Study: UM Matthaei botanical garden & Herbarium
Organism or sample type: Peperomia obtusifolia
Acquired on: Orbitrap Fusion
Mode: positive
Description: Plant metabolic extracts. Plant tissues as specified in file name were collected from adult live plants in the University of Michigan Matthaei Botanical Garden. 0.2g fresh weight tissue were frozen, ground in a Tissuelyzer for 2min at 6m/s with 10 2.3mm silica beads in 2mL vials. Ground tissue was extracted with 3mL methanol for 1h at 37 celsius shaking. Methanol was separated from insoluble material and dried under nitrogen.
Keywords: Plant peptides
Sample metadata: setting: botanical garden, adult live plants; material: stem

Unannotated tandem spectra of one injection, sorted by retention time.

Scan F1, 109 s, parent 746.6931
274.8730 [100]; 122.9246 [66]; 206.8857 [45]; 290.8464 [43]; 190.9116 [21]; 258.8991 [16]; 342.8603 [6]; 358.8347 [5]

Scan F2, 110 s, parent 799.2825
133.0607 [100]; 163.0599 [15]; 87.0557 [14]; 145.0496 [7]; 325.1123 [5]; 127.0389 [4]; 85.0289 [4]; 74.0242 [3]

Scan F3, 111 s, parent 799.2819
133.0608 [100]; 163.0601 [14]; 87.0557 [11]; 145.0493 [7]; 127.0392 [5]; 325.1125 [4]; 85.0288 [3]; 74.0242 [3]

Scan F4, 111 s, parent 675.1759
423.0803 [100]; 393.0796 [25]; 321.0491 [23]; 363.0587 [13]; 675.1764 [10]; 261.0287 [10]; 513.1211 [6]; 279.0392 [6]; 405.0698 [5]; 315.0379 [4]; 273.0305 [4]; 333.0493 [4]; 345.0503 [4]; 152.0708 [3]

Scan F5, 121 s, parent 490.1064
346.0589 [100]; 328.0805 [96]; 323.3169 [44]; 445.8698 [38]; 261.1616 [35]; 103.0618 [32]; 70.9851 [31]; 59.9249 [30]; 76.0276 [29]; 197.0051 [29]

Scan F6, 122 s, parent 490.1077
328.0787 [100]; 346.0612 [82]; 464.6967 [51]; 235.9346 [48]; 138.1068 [45]; 220.8816 [38]; 72.9553 [36]; 56.0510 [32]

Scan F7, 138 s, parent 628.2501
290.1018 [100]; 160.0756 [23]; 154.0860 [19]; 137.0233 [9]; 177.1022 [5]; 137.0599 [5]

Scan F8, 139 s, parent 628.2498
290.1021 [100]; 160.0756 [23]; 154.0863 [18]; 137.0233 [13]; 177.1023 [6]; 337.0350 [6]; 137.0604 [4]

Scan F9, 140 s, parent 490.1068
346.0593 [100]; 490.1079 [40]; 364.0692 [18]; 328.0486 [17]; 337.0094 [13]; 337.0453 [13]; 418.7595 [8]; 400.3965 [7]; 227.7442 [6]; 123.9604 [6]; 275.2021 [6]

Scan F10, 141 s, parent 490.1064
346.0595 [100]; 490.1094 [31]; 328.0500 [18]; 364.0680 [9]

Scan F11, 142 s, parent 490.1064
346.0594 [100]; 490.1080 [35]; 328.0492 [19]; 364.0710 [17]; 337.0325 [11]; 336.9960 [7]; 66.9790 [6]; 126.0561 [5]; 65.0344 [4]

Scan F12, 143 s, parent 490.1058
346.0591 [100]; 490.1096 [31]; 364.0694 [23]; 328.0494 [22]; 337.0190 [13]; 310.1270 [7]; 320.8015 [6]; 472.9111 [6]; 343.9202 [6]; 155.8504 [6]; 337.0757 [6]; 281.2193 [6]; 108.0941 [6]; 120.1156 [5]; 73.9518 [5]; 71.0147 [4]

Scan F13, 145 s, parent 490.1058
346.0593 [100]; 328.0486 [25]; 490.1080 [24]; 364.0703 [13]; 337.0345 [9]; 336.9978 [7]; 128.9321 [5]; 263.9573 [5]; 82.8765 [4]; 156.9487 [4]

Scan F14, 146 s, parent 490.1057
346.0595 [100]; 490.1070 [26]; 328.0506 [24]; 364.0697 [16]; 336.9595 [9]; 336.9221 [8]; 337.0192 [5]; 315.9644 [5]; 406.9411 [5]; 289.7240 [4]; 67.9220 [4]

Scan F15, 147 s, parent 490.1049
346.0593 [100]; 364.0703 [29]; 490.1062 [26]; 328.0486 [24]; 337.0223 [9]; 336.9863 [6]; 176.9858 [4]; 148.9636 [3]

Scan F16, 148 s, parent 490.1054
346.0594 [100]; 328.0482 [25]; 490.1084 [25]; 364.0698 [11]; 337.0416 [7]; 337.0058 [5]; 190.9082 [4]; 477.0580 [4]; 104.1078 [3]

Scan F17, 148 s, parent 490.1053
346.0594 [100]; 490.1052 [25]; 328.0488 [22]; 364.0710 [18]; 336.9564 [8]; 336.9151 [5]; 306.7529 [4]; 439.4609 [4]; 133.9413 [4]; 350.1064 [4]

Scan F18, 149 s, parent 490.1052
346.0596 [100]; 490.1084 [34]; 328.0485 [20]; 364.0705 [13]; 337.0248 [9]; 336.9885 [6]; 197.7818 [4]; 124.0603 [4]; 270.7149 [4]; 364.1133 [4]; 106.0465 [4]; 160.1677 [4]; 64.0542 [3]

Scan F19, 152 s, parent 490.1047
346.0596 [100]; 490.1087 [28]; 328.0477 [20]; 364.0707 [15]; 337.0013 [7]; 336.9664 [4]; 82.8803 [3]; 131.8297 [3]; 162.9811 [3]

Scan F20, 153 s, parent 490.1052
346.0592 [100]; 490.1093 [28]; 364.0699 [17]; 328.0497 [17]; 337.0195 [6]; 336.9838 [5]; 97.8596 [3]; 103.8751 [3]

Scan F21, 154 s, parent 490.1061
346.0593 [100]; 490.1071 [34]; 328.0484 [16]; 364.0699 [13]; 336.9881 [6]; 337.0245 [4]; 252.8881 [3]

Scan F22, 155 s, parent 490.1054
346.0591 [100]; 490.1094 [32]; 328.0479 [22]; 364.0714 [18]; 337.0229 [6]; 346.0996 [5]; 336.9879 [5]; 293.1989 [4]

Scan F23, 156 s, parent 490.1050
346.0595 [100]; 490.1076 [27]; 364.0706 [22]; 328.0484 [18]; 369.0757 [4]; 259.1583 [3]; 328.0129 [3]

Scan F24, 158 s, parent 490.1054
346.0593 [100]; 490.1046 [33]; 328.0502 [21]; 364.0700 [16]; 206.0332 [4]; 74.9762 [4]; 311.9386 [4]; 90.0098 [3]

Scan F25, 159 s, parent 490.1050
346.0593 [100]; 328.0497 [21]; 490.1063 [20]; 364.0700 [17]; 336.9952 [7]; 337.0332 [6]; 173.1358 [4]; 215.2757 [3]

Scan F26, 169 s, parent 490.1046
346.0594 [100]; 490.1058 [33]; 328.0473 [22]; 364.0687 [20]; 336.9929 [8]; 346.0992 [7]; 336.9570 [5]; 112.0247 [3]; 70.9201 [3]

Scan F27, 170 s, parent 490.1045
346.0597 [100]; 328.0489 [26]; 490.1068 [26]; 364.0700 [19]; 336.9873 [7]; 336.9510 [5]; 337.0388 [4]; 337.1225 [3]

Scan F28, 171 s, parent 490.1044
346.0593 [100]; 490.1060 [26]; 328.0487 [22]; 364.0705 [20]; 346.0996 [6]

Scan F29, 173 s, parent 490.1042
346.0598 [100]; 490.1059 [28]; 328.0479 [23]; 364.0687 [17]; 106.1459 [3]; 217.1153 [3]; 227.8782 [3]

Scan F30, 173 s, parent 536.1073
346.0596 [100]; 490.1016 [33]; 328.0500 [17]; 364.0711 [15]; 336.9633 [9]; 337.0009 [9]; 161.9986 [4]

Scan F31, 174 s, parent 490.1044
346.0594 [100]; 328.0479 [21]; 364.0696 [15]; 336.9700 [7]; 139.8795 [3]; 206.7819 [3]

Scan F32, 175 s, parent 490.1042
346.0591 [100]; 328.0471 [16]; 364.0699 [14]; 336.9984 [6]; 336.9630 [6]; 82.8787 [4]; 72.9394 [3]; 357.6690 [3]; 434.4090 [3]

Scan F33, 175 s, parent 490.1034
346.0593 [100]; 328.0489 [22]; 364.0710 [15]; 336.9791 [8]; 328.0817 [6]; 337.0156 [4]; 211.1280 [4]; 167.0462 [3]

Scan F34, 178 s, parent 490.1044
346.0594 [100]; 328.0828 [24]; 364.0695 [20]; 328.0498 [15]; 337.0175 [7]; 336.9817 [7]; 346.0995 [5]; 370.1988 [4]; 61.8938 [3]

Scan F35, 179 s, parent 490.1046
346.0594 [100]; 328.0819 [23]; 328.0494 [15]; 364.0716 [12]; 337.0013 [8]; 92.9127 [4]; 168.9138 [3]; 102.0155 [3]; 84.0958 [3]

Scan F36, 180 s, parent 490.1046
346.0596 [100]; 328.0450 [19]; 364.0699 [18]; 328.0840 [13]; 336.9927 [6]; 256.9223 [4]; 429.6723 [3]; 337.0287 [3]; 380.8221 [3]; 440.6662 [3]; 300.9888 [3]

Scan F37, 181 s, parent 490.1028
346.0594 [100]; 328.0480 [24]; 364.0712 [15]; 337.0038 [6]; 388.1075 [4]; 328.0781 [4]; 337.0625 [4]; 239.7923 [3]; 421.9561 [3]

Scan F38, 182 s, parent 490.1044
346.0593 [100]; 490.1115 [27]; 328.0484 [24]; 364.0695 [16]; 336.9521 [7]; 336.9159 [5]; 218.9195 [4]; 234.1455 [4]; 221.9006 [3]; 281.0367 [3]; 125.8514 [3]; 381.7407 [3]

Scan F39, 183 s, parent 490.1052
346.0592 [100]; 490.1052 [27]; 328.0484 [18]; 364.0704 [13]; 337.0065 [6]; 336.9707 [5]; 250.9384 [4]; 337.2749 [3]

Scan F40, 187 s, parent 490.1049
346.0595 [100]; 490.1067 [31]; 328.0476 [26]; 364.0705 [17]; 337.0021 [7]; 206.9605 [3]; 218.2239 [3]; 407.4202 [3]

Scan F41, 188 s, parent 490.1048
346.0593 [100]; 490.1076 [33]; 328.0483 [22]; 364.0699 [13]; 336.9786 [6]; 337.0136 [6]; 471.0855 [4]; 314.8887 [4]; 388.1108 [4]; 453.9470 [3]; 281.0264 [3]; 80.0271 [3]

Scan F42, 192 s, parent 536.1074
346.0595 [100]; 490.1025 [38]; 364.0692 [20]; 328.0492 [16]; 337.0136 [8]; 231.9875 [4]; 337.0681 [4]; 299.0640 [4]; 247.9435 [4]; 65.0329 [4]; 134.9433 [3]

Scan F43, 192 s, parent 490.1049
346.0594 [100]; 490.1074 [23]; 328.0495 [21]; 364.0715 [15]; 336.9721 [6]; 346.0175 [6]; 337.0087 [5]; 359.1647 [4]

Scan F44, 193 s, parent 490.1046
346.0594 [100]; 490.1079 [22]; 328.0490 [21]; 364.0701 [14]; 337.0152 [7]; 310.0407 [4]; 325.3433 [4]; 337.0705 [4]; 202.7943 [4]; 230.0913 [4]; 326.2289 [3]; 378.4574 [3]

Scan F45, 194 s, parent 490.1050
346.0595 [100]; 490.1075 [20]; 364.0699 [19]; 328.0478 [18]; 336.9981 [6]; 337.0331 [6]

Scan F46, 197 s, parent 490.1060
346.0592 [100]; 490.1077 [86]; 328.0481 [19]; 364.0704 [18]; 337.0304 [8]; 336.9933 [7]; 346.0173 [5]; 176.2264 [4]; 270.9599 [4]; 105.9566 [4]

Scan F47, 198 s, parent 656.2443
290.1020 [100]; 154.0862 [20]; 137.0234 [10]; 137.0596 [5]; 337.0103 [3]

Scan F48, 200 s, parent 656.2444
290.1019 [100]; 154.0862 [23]; 137.0233 [13]; 137.0594 [6]

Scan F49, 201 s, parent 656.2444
290.1018 [100]; 154.0860 [23]; 137.0231 [14]; 137.0597 [7]

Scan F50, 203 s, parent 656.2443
290.1020 [100]; 154.0859 [20]; 137.0236 [11]; 137.0595 [8]; 238.1880 [4]; 421.8956 [3]; 241.8769 [3]; 164.0864 [3]

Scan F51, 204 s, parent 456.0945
320.0790 [100]; 137.0232 [19]; 303.0509 [15]; 456.0981 [11]; 201.0210 [9]; 103.0392 [3]; 319.0964 [3]

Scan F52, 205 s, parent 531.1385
339.0747 [100]; 357.0855 [58]; 531.1385 [11]; 237.0283 [4]; 219.0174 [4]

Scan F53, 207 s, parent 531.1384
339.0748 [100]; 357.0851 [69]; 531.1396 [13]; 339.1164 [6]; 237.0280 [5]; 219.0171 [5]; 485.1301 [4]; 279.0543 [3]; 330.7336 [3]

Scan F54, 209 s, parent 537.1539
457.1967 [100]; 440.1701 [100]; 278.1174 [90]; 295.1445 [46]; 428.1683 [29]; 266.1180 [22]; 337.0362 [13]; 172.0749 [12]; 336.9984 [12]; 160.0760 [8]; 347.0640 [7]; 230.1554 [6]; 58.0109 [5]

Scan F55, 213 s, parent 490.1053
346.0596 [100]; 490.1086 [32]; 328.0486 [20]; 364.0707 [17]; 336.9918 [5]; 337.0267 [5]; 337.0766 [4]

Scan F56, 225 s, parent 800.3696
202.1436 [100]; 130.0863 [48]; 74.0242 [13]

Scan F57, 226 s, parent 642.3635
423.2163 [100]; 369.1693 [54]; 351.1581 [12]; 405.2050 [8]; 269.1168 [6]; 315.1219 [6]; 287.1273 [5]; 258.1020 [5]; 325.1803 [4]; 437.1964 [3]

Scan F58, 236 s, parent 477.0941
477.0932 [100]; 341.0777 [36]; 432.0728 [26]; 409.1826 [4]; 296.0565 [3]; 277.1158 [3]; 311.0755 [2]; 337.0099 [2]; 337.0437 [2]; 288.7624 [2]; 314.0985 [2]; 170.8489 [2]; 190.0150 [1]; 83.9048 [1]; 60.9576 [1]

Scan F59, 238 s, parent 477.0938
477.0932 [100]; 341.0771 [34]; 432.0719 [23]; 296.0550 [3]; 311.0751 [2]; 319.7018 [2]; 349.9438 [2]; 176.1633 [2]; 144.9051 [2]; 101.8938 [2]

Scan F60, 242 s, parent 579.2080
167.0703 [100]; 579.2130 [81]; 387.1440 [56]; 330.1086 [52]; 417.1541 [43]; 433.1116 [34]; 233.0806 [22]; 235.0959 [15]; 383.1499 [15]; 337.0117 [14]; 181.0494 [13]; 337.0487 [12]; 173.0596 [12]; 351.1208 [9]; 205.0857 [9]; 337.1048 [8]; 558.8869 [8]; 159.1460 [7]; 335.2858 [7]; 343.1205 [7]; 313.0685 [7]
